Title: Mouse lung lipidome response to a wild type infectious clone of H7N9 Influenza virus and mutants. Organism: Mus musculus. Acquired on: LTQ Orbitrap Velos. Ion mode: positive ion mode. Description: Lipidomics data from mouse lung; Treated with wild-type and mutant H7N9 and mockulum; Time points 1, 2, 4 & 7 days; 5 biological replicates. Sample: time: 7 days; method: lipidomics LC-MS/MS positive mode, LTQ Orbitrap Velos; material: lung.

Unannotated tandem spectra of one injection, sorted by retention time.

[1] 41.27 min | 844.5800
{"peaks": {"826.503": 21, "788.523": 17, "672.563": 36, "659.593": 100, "649.558": 75, "627.609": 30, "626.646": 9, "625.653": 23, "624.535": 14, "339.252": 14}}

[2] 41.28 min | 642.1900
{"peaks": {"597.201": 57, "593.169": 100, "445.218": 62, "371.168": 74, "355.144": 52, "299.001": 52, "296.933": 54, "283.016": 40, "281.084": 46, "195.031": 86}}

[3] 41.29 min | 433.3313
{"peaks": {"322.866": 8, "320.859": 12, "307.165": 16, "293.116": 15, "289.043": 83, "275.056": 100, "148.927": 42, "141.061": 47, "127.022": 36, "99.068": 10}}

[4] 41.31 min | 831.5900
{"peaks": {"221.181": 17, "220.178": 85, "219.174": 100, "184.073": 19}}

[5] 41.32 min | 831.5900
{"peaks": {"813.698": 15, "786.370": 6, "771.546": 7, "646.636": 9, "221.138": 15, "220.104": 73, "219.080": 100, "204.166": 5, "203.254": 8}}

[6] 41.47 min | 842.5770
{"peaks": {"824.685": 13, "671.608": 6, "657.630": 68, "656.463": 10, "655.472": 5, "626.275": 6, "625.532": 100, "624.518": 49, "623.581": 13, "387.421": 5}}

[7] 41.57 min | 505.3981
{"peaks": {"505.397": 36, "489.203": 41, "488.589": 33, "487.387": 81, "460.261": 100, "417.048": 69, "343.139": 29, "283.098": 57, "282.177": 25, "281.047": 42}}

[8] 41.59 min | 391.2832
{"peaks": {"373.323": 7, "279.135": 100, "261.037": 24, "166.981": 19, "148.978": 96, "113.082": 32, "71.059": 10}}

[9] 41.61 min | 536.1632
{"peaks": {"415.037": 46, "359.029": 15, "344.977": 22, "341.018": 11, "299.062": 100, "281.052": 82, "223.064": 11, "221.085": 12, "167.056": 11, "149.045": 58}}

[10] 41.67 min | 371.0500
{"peaks": {"355.033": 50, "353.026": 25, "328.951": 100, "311.004": 8, "294.976": 10, "259.108": 36, "241.106": 13, "194.994": 25, "146.928": 10, "129.000": 9}}

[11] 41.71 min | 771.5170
{"peaks": {"599.503": 45, "575.497": 12, "343.263": 49, "313.273": 100, "305.246": 12, "287.237": 50, "269.227": 48, "195.003": 45, "189.164": 14, "184.073": 31}}

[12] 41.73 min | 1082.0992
{"peaks": {"1065.010": 100, "1063.787": 9, "601.072": 58, "573.131": 17}}

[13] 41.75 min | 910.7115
{"peaks": {"893.897": 19, "892.880": 20, "852.675": 17, "847.757": 20, "725.646": 28, "650.651": 100, "649.647": 47, "648.662": 73, "626.457": 23, "283.056": 17}}

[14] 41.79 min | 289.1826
{"peaks": {"272.244": 41, "271.235": 100, "253.227": 10, "247.225": 10, "244.234": 21, "228.978": 25, "228.286": 32, "207.137": 9, "135.170": 13, "107.111": 19}}

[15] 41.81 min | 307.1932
{"peaks": {"289.122": 30, "166.962": 36, "149.000": 100, "141.075": 25, "99.085": 9, "71.071": 9}}

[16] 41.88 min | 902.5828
{"peaks": {"884.616": 82, "842.542": 52, "817.561": 46, "603.575": 60, "599.631": 47, "470.334": 44, "469.314": 31, "456.362": 43, "455.375": 58, "286.975": 100}}

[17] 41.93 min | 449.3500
{"peaks": {"313.255": 18, "309.135": 44, "308.167": 43, "291.114": 86, "290.113": 80, "289.071": 38, "143.119": 19, "142.095": 65, "141.057": 100, "99.070": 24}}

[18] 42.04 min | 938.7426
{"peaks": {"920.801": 80, "908.451": 52, "880.793": 42, "876.789": 49, "864.598": 49, "843.699": 47, "792.934": 65, "776.380": 38, "696.608": 96, "682.324": 100}}

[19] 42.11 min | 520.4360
{"peaks": {"511.981": 13, "504.280": 20, "503.366": 88, "502.562": 67, "475.333": 100, "457.248": 13, "447.337": 18, "419.326": 16, "390.343": 18, "155.133": 11}}

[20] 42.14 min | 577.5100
{"peaks": {"503.531": 31, "321.361": 46, "320.286": 100, "319.241": 49, "265.245": 49, "264.240": 79, "263.240": 46, "246.190": 21, "240.227": 45, "239.238": 43}}

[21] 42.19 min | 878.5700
{"peaks": {"861.762": 14, "860.660": 74, "820.671": 100, "818.568": 28, "793.618": 28, "791.500": 24, "693.609": 42, "621.460": 14, "577.585": 13, "575.534": 45}}

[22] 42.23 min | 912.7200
{"peaks": {"912.717": 10, "894.675": 14, "652.553": 14, "649.613": 100}}

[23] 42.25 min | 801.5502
{"peaks": {"629.475": 17, "219.174": 13, "185.077": 9, "184.073": 100}}

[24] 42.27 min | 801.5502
{"peaks": {"784.523": 37, "783.812": 25, "782.743": 4, "728.387": 9, "647.481": 5, "630.489": 6, "629.586": 28, "219.084": 100, "203.042": 7, "183.937": 7}}

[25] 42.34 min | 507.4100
{"peaks": {"490.431": 15, "489.431": 74, "471.331": 13, "462.306": 100, "461.500": 20, "448.390": 23, "447.362": 12, "195.012": 14, "156.121": 18, "155.062": 22}}

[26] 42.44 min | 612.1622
{"peaks": {"357.067": 32, "356.069": 10, "355.070": 100, "299.062": 65, "285.010": 23, "281.051": 52, "225.042": 20, "223.063": 60, "221.083": 13, "149.045": 9}}

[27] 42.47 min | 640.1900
{"peaks": {"371.102": 9, "355.070": 100, "299.062": 43, "297.082": 23, "281.051": 45, "223.063": 43}}

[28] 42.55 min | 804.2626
{"peaks": {"741.188": 73, "519.146": 25, "503.088": 100, "445.120": 49, "429.090": 55, "371.089": 59, "355.069": 40, "341.024": 12, "297.055": 15, "281.047": 48}}

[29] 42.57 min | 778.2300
{"peaks": {"743.184": 100, "742.196": 18, "505.115": 33, "504.143": 13, "503.140": 13, "447.186": 12, "431.093": 17, "373.079": 12, "371.097": 15, "281.000": 11}}

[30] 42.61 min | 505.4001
{"peaks": {"489.375": 33, "488.718": 50, "487.421": 34, "460.426": 88, "442.328": 20, "417.063": 50, "343.018": 33, "283.026": 100, "282.044": 39, "281.036": 60}}

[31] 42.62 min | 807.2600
{"peaks": {"744.063": 100, "506.095": 51, "505.129": 41, "504.104": 25, "448.167": 24, "432.041": 20, "430.189": 22, "373.102": 24, "372.132": 30, "371.026": 19}}

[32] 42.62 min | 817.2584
{"peaks": {"601.577": 48, "600.592": 100, "599.605": 21}}

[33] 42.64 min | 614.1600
{"peaks": {"597.041": 100, "595.700": 6, "373.052": 8, "357.017": 6, "300.995": 5, "299.001": 15, "297.002": 12, "282.965": 8, "281.974": 5, "280.965": 8}}

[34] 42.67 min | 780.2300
{"peaks": {"745.150": 100, "744.547": 26, "507.151": 20, "506.044": 12, "505.148": 23, "447.142": 8, "432.158": 9, "431.046": 13, "373.060": 15, "372.082": 9}}

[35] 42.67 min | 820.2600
{"peaks": {"665.793": 4, "648.541": 47, "647.548": 100, "625.596": 25, "603.538": 4, "602.622": 8, "601.596": 7, "195.016": 13, "184.045": 6}}

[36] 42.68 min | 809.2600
{"peaks": {"746.174": 85, "745.286": 31, "637.596": 28, "624.500": 79, "623.506": 100, "508.155": 30, "507.078": 34, "506.072": 59, "505.178": 29, "183.953": 48}}

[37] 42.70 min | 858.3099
{"peaks": {"840.619": 18, "822.740": 6, "784.336": 7, "771.660": 15, "673.620": 100, "672.569": 7, "652.483": 10, "598.672": 7, "597.521": 8, "283.029": 11}}

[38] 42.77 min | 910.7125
{"peaks": {"892.583": 100, "851.452": 29, "792.506": 24, "791.530": 54, "725.633": 57, "684.848": 23, "651.757": 22, "650.719": 76, "503.249": 31, "481.441": 25}}

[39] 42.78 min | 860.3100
{"peaks": {"843.714": 8, "842.647": 15, "841.876": 16, "802.636": 29, "773.507": 14, "675.677": 100, "653.615": 8, "604.341": 6, "600.473": 7, "599.537": 11}}

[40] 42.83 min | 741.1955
{"peaks": {"724.466": 33, "723.707": 60, "722.868": 62, "696.659": 28, "695.256": 34, "682.445": 30, "681.442": 45, "600.604": 100, "506.975": 36, "184.037": 59}}

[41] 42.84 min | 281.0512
{"peaks": {"265.095": 15, "264.241": 22, "263.235": 100, "245.183": 15, "239.255": 17, "235.165": 14, "223.269": 13, "221.165": 20, "207.168": 20, "105.062": 8}}

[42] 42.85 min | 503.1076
{"peaks": {"415.035": 8, "359.029": 10, "344.976": 45, "341.017": 9, "326.966": 13, "299.062": 71, "281.051": 55, "221.084": 15, "167.055": 23, "149.045": 100}}

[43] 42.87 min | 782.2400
{"peaks": {"764.559": 16, "747.178": 100, "746.320": 17, "507.092": 15, "184.005": 59}}

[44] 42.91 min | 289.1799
{"peaks": {"273.028": 13, "272.082": 22, "271.190": 100, "247.205": 12, "233.192": 13, "229.028": 14, "227.136": 12, "201.193": 11, "107.083": 14, "106.041": 28}}

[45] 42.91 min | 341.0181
{"peaks": {"341.018": 100, "324.987": 39}}

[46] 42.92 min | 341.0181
{"peaks": {"324.976": 100, "323.260": 11, "322.346": 10, "281.157": 5, "267.247": 4}}

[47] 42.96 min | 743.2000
{"peaks": {"725.688": 56, "724.630": 27, "684.362": 16, "602.576": 100, "601.555": 31, "571.570": 44, "549.506": 18, "383.271": 83, "382.276": 79, "184.051": 17}}

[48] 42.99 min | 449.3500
{"peaks": {"313.373": 9, "309.145": 18, "308.172": 18, "291.146": 100, "290.194": 81, "289.152": 44, "143.116": 16, "142.099": 58, "141.090": 64, "100.083": 8}}

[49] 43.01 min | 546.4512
{"peaks": {"529.475": 23, "528.506": 11, "483.403": 4, "465.309": 6, "447.332": 100}}

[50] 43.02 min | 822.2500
{"peaks": {"805.380": 6, "804.542": 38, "803.659": 6, "650.515": 5, "649.535": 16, "637.513": 7, "577.324": 5, "576.475": 7, "575.500": 100, "183.988": 9}}

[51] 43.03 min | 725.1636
{"peaks": {"707.689": 81, "706.933": 41, "679.581": 48, "665.455": 100, "627.585": 66, "599.603": 54, "553.606": 36, "396.390": 85, "337.275": 73, "184.150": 88}}

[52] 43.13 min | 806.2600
{"peaks": {"743.117": 100, "521.175": 29, "505.031": 85, "504.175": 43, "503.130": 44, "431.107": 44, "429.091": 42, "373.052": 38, "371.125": 48, "281.058": 38}}

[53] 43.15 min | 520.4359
{"peaks": {"504.188": 100, "503.388": 48, "502.389": 28, "501.736": 11, "475.330": 24, "457.262": 8, "430.076": 13, "282.056": 28, "281.079": 26, "155.110": 9}}

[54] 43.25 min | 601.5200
{"peaks": {"601.513": 100, "527.485": 12, "321.217": 9, "319.242": 34, "315.250": 15, "314.251": 26, "313.261": 14, "265.204": 36, "263.210": 28, "135.016": 7}}

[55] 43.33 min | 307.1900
{"peaks": {"289.080": 39, "266.912": 9, "166.957": 38, "148.961": 100, "141.063": 28, "99.091": 10, "85.063": 20}}

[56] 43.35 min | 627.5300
{"peaks": {"609.533": 8, "522.144": 9, "371.330": 8, "370.376": 8, "341.267": 100, "340.268": 66, "339.275": 30, "314.328": 14, "313.340": 10, "270.172": 7}}

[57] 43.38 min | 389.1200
{"peaks": {"353.249": 100, "314.198": 39, "307.281": 37, "253.191": 43, "232.810": 36, "149.023": 66, "137.131": 39, "121.101": 39}}

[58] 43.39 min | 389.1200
{"peaks": {"372.182": 8, "371.180": 100, "353.336": 8, "344.220": 13, "329.169": 5, "326.137": 11, "324.984": 5, "315.109": 5, "279.171": 5, "149.004": 6}}

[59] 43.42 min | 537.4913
{"peaks": {"521.150": 14, "520.120": 100, "505.158": 6, "504.155": 34, "282.053": 12, "281.046": 12, "239.193": 14, "225.165": 11}}

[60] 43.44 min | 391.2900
{"peaks": {"373.364": 8, "279.138": 95, "261.016": 21, "167.034": 24, "148.975": 100, "113.087": 36}}
